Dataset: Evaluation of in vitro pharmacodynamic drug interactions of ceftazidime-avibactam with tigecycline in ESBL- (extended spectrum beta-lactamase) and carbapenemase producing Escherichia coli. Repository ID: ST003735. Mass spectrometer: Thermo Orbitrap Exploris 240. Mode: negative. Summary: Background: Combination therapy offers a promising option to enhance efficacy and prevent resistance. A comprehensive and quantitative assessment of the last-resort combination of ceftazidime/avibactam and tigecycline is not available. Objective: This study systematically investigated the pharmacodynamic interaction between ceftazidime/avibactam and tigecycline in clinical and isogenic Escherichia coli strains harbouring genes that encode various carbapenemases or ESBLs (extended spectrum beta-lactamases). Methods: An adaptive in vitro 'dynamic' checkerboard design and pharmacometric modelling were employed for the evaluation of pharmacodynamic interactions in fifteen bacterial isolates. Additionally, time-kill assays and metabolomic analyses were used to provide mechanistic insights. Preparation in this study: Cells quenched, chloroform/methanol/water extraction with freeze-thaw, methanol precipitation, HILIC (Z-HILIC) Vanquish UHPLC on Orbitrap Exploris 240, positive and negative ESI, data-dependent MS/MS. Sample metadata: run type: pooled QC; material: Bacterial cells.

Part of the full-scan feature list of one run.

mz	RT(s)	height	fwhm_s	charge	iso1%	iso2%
132.8680	54	4.4e5	11	-	-	-
342.2402	54	3.2e5	7	1	29	-
191.0199	54	3.1e5	6	-	-	-
306.0766	54	2.5e5	5	-	-	-
277.1229	54	2.5e5	7	-	-	-
217.0031	54	2.4e5	5	-	-	-
221.8007	54	1.2e5	3	-	-	-
78.0572	54	1.0e5	3	-	-	-
166.0544	54	8.0e4	9	-	-	-
676.4923	54	2.8e5	9	1	43	-
313.0996	54	2.5e5	7	-	-	-
79.6145	54	1.9e5	4	-	-	-
354.2039	54	1.8e5	6	-	-	-
390.1806	54	1.5e5	6	-	-	-
378.2171	54	1.4e5	5	-	-	-
271.1665	54	1.1e5	10	-	-	-
202.0268	54	9.3e4	4	-	-	-
85.9491	54	7.8e4	5	-	-	-
179.0383	55	2.3e5	6	-	-	-
169.0984	55	1.5e5	12	-	-	-
788.5524	55	1.3e5	7	-	-	-
205.0355	55	9.5e4	4	-	-	-
83.1699	55	9.3e4	6	-	-	-
73.6093	55	7.8e4	6	-	-	-
747.5615	55	7.2e4	4	-	-	-
201.0256	56	6.5e5	6	1	10	17
137.1047	56	1.3e5	42	-	-	-
96.9698	56	1.1e5	5	-	-	-
372.1603	56	9.4e4	5	-	-	-
199.1090	56	8.5e4	6	-	-	-
141.0171	56	1.2e6	7	1	7	-
340.1881	56	1.1e6	5	1	21	-
376.1651	56	8.9e5	4	1	19	32
691.5107	56	3.4e5	9	-	-	-
133.0144	56	1.1e5	5	-	-	-
165.0229	57	3.5e5	15	-	-	-
403.1841	57	2.3e5	9	-	-	-
79.6145	57	1.7e5	3	-	-	-
374.1727	57	1.0e5	4	-	-	-
214.1450	57	7.9e4	4	-	-	-
61.9884	58	1.6e6	5	-	-	-
243.1715	58	2.6e5	7	-	-	-
102.0562	58	1.6e5	13	-	-	-
637.5350	58	1.6e5	6	1	46	-
259.1089	58	1.2e5	13	-	-	-
249.1359	58	3.3e5	13	1	18	-
314.2088	59	1.4e5	7	-	-	-
79.6146	59	1.4e5	4	-	-	-
61.9884	59	1.7e6	4	-	-	-
134.8948	59	8.6e5	4	-	-	-
185.0749	59	7.7e4	4	-	-	-
330.2037	60	1.2e5	6	-	-	-
340.2246	61	8.2e4	6	-	-	-
159.1028	61	1.0e5	11	-	-	-
135.8949	62	1.1e5	20	-	-	-
241.1195	63	1.2e5	8	-	-	-
200.9996	63	1.0e5	15	-	-	-
61.9884	63	1.7e6	3	-	-	-
229.1559	63	1.1e5	10	-	-	-
61.0182	65	2.2e6	9	-	-	-
134.8948	66	1.0e6	6	-	-	-
136.8918	66	3.2e5	20	-	-	-
61.0181	68	2.2e6	9	-	-	-
61.9884	68	1.8e6	4	-	-	-
106.0412	69	1.1e6	4	-	-	-
83.0251	69	4.1e5	5	-	-	-
338.1977	69	1.0e5	9	-	-	-
167.8369	70	3.3e5	9	-	-	-
169.8338	70	2.6e5	10	-	-	-
171.8319	71	1.2e5	6	-	-	-
111.0201	71	9.8e5	2	-	-	-
171.8320	73	1.3e5	2	-	-	-
160.9357	73	7.8e4	13	-	-	-
194.9060	74	2.0e5	11	-	-	-
109.0409	74	1.0e6	5	1	5	-
91.0303	74	8.3e5	5	-	-	-
133.0521	74	6.7e5	6	-	-	-
97.0408	74	6.4e5	4	-	-	-
124.0518	74	4.8e5	5	-	-	-
105.0460	74	2.5e5	6	-	-	-
65.9986	74	2.4e5	7	-	-	-
134.0726	74	1.7e5	4	-	-	-
104.0256	74	1.3e5	4	-	-	-
81.0459	74	1.2e5	7	-	-	-
76.5000	75	4.2e5	6	-	-	-
664.4829	75	2.0e5	14	-	-	-
76.6115	75	1.2e5	6	-	-	-
96.9697	75	1.0e5	18	-	-	-
146.9661	75	1.0e5	7	-	-	-
173.9577	75	9.9e4	15	-	-	-
187.0979	75	8.3e4	11	-	-	-
186.9738	75	7.8e4	5	-	-	-
65.0146	76	1.7e6	4	-	-	-
107.0364	76	1.1e6	6	-	-	-
145.0522	76	9.0e5	6	-	-	-
730.5395	76	3.9e5	20	-	-	-
131.0365	76	3.7e5	6	-	-	-
154.9476	76	2.8e5	8	-	-	-
79.6146	76	1.1e5	8	-	-	-
119.0364	76	1.1e5	3	-	-	-
134.0600	76	9.9e4	3	-	-	-
798.5263	76	9.6e4	6	-	-	-
108.0205	76	8.6e4	6	-	-	-
740.5234	76	8.1e4	6	-	-	-
174.9549	76	7.3e4	12	-	-	-
172.9581	76	9.8e5	12	-	-	-
253.1115	76	5.0e5	4	-	-	-
239.1264	76	3.8e5	4	-	-	-
100.9337	76	3.5e5	12	-	-	-
213.1498	76	2.4e5	11	-	-	-
122.0362	76	2.3e5	6	-	-	-
328.1688	76	2.2e5	7	-	-	-
255.1003	76	1.8e5	11	-	-	-
363.1851	76	1.4e5	5	-	-	-
770.4949	76	1.3e5	14	-	-	-
704.4874	76	1.0e5	7	-	-	-
79.3906	76	8.8e4	8	-	-	-
129.0559	77	1.3e6	4	-	-	-
119.0171	77	7.3e5	23	-	-	-
704.5137	77	3.2e5	15	1	23	-
379.2528	77	1.9e5	14	-	-	-
311.9018	77	1.0e5	12	-	-	-
91.0554	77	7.3e4	5	-	-	-
196.9945	78	4.2e5	13	-	-	-
66.0098	78	2.6e5	4	-	-	-
130.9443	78	2.4e5	14	-	-	-
676.4926	78	2.2e5	9	1	41	-
234.9217	78	1.4e5	11	-	-	-
166.9840	78	1.2e5	11	-	-	-
731.4864	78	8.4e4	6	-	-	-
61.0182	78	2.1e6	4	1	4	-
232.9249	78	1.0e6	13	-	-	-
340.2037	78	7.6e5	16	-	-	-
256.9613	78	6.5e5	13	-	-	-
700.9880	78	4.9e5	21	2	99	-
292.8917	78	4.1e5	13	-	-	-
310.9023	78	3.5e5	12	-	-	-
351.2215	78	3.0e5	20	-	-	-
208.9348	78	1.6e5	9	-	-	-
292.9461	78	1.6e5	12	-	-	-
337.2058	78	1.5e5	14	-	-	-
298.1298	78	1.3e5	27	-	-	-
353.2166	78	1.2e5	22	1	35	-
210.9318	78	8.3e4	7	-	-	-
155.0019	79	2.2e6	3	1	4	-
265.1481	79	1.1e6	22	-	-	-
179.0384	79	4.7e5	21	-	-	-
249.1497	79	2.1e5	7	-	-	-
233.9244	79	1.6e5	13	-	-	-
257.9608	79	1.6e5	14	-	-	-
314.9281	79	1.1e5	8	-	-	-
760.5208	79	9.0e4	14	-	-	-
76.9701	79	7.3e4	9	-	-	-
323.1899	79	7.1e4	9	-	-	-
83.0251	80	2.0e6	2	1	14	-
129.0559	80	1.4e6	10	-	-	-
213.0896	80	8.7e5	6	-	-	-
225.0896	80	6.0e5	7	1	12	-
198.0787	80	5.4e5	11	-	-	-
237.0896	80	3.4e5	6	-	-	-
239.1053	80	2.8e5	11	-	-	-
266.1161	80	2.6e5	6	-	-	-
227.1053	80	2.6e5	7	-	-	-
169.0522	80	2.4e5	6	-	-	-
216.0892	80	2.3e5	6	-	-	-
293.1801	80	1.8e5	7	-	-	-
214.0736	80	1.8e5	17	-	-	-
243.1002	80	1.7e5	14	-	-	-
226.0849	80	1.3e5	5	-	-	-
279.1114	80	1.2e5	11	-	-	-
293.1271	80	1.1e5	4	-	-	-
242.1050	80	1.1e5	4	-	-	-
87.0088	80	1.1e5	21	-	-	-
203.0941	80	1.0e5	6	-	-	-
250.0849	80	9.7e4	4	-	-	-
257.1159	80	9.7e4	7	-	-	-
249.0896	80	9.6e4	3	-	-	-
282.1111	80	9.3e4	6	-	-	-
195.0678	80	9.2e4	3	-	-	-
332.1382	80	8.8e4	3	-	-	-
292.1319	80	7.5e4	3	-	-	-
253.0846	80	7.1e4	4	-	-	-
205.0732	81	3.5e5	6	-	-	-
266.1514	81	1.5e5	19	-	-	-
235.1216	81	1.4e5	30	-	-	-
201.0784	81	1.2e5	12	-	-	-
219.1028	81	1.2e5	6	-	-	-
197.0833	81	9.7e4	6	-	-	-
183.1392	81	8.2e4	7	-	-	-
341.2068	81	8.1e4	14	-	-	-
113.0244	81	7.5e4	9	-	-	-
92.0255	81	2.2e6	4	-	-	-
120.0569	81	1.4e6	4	-	-	-
66.0098	81	1.3e6	2	-	-	-
90.0098	81	1.3e6	2	-	-	-
157.0522	81	1.2e6	6	-	-	-
121.0521	81	1.1e6	4	-	-	-
186.0787	81	9.7e5	7	-	-	-
68.0143	81	9.6e5	4	-	-	-
172.0631	81	9.1e5	6	1	10	12
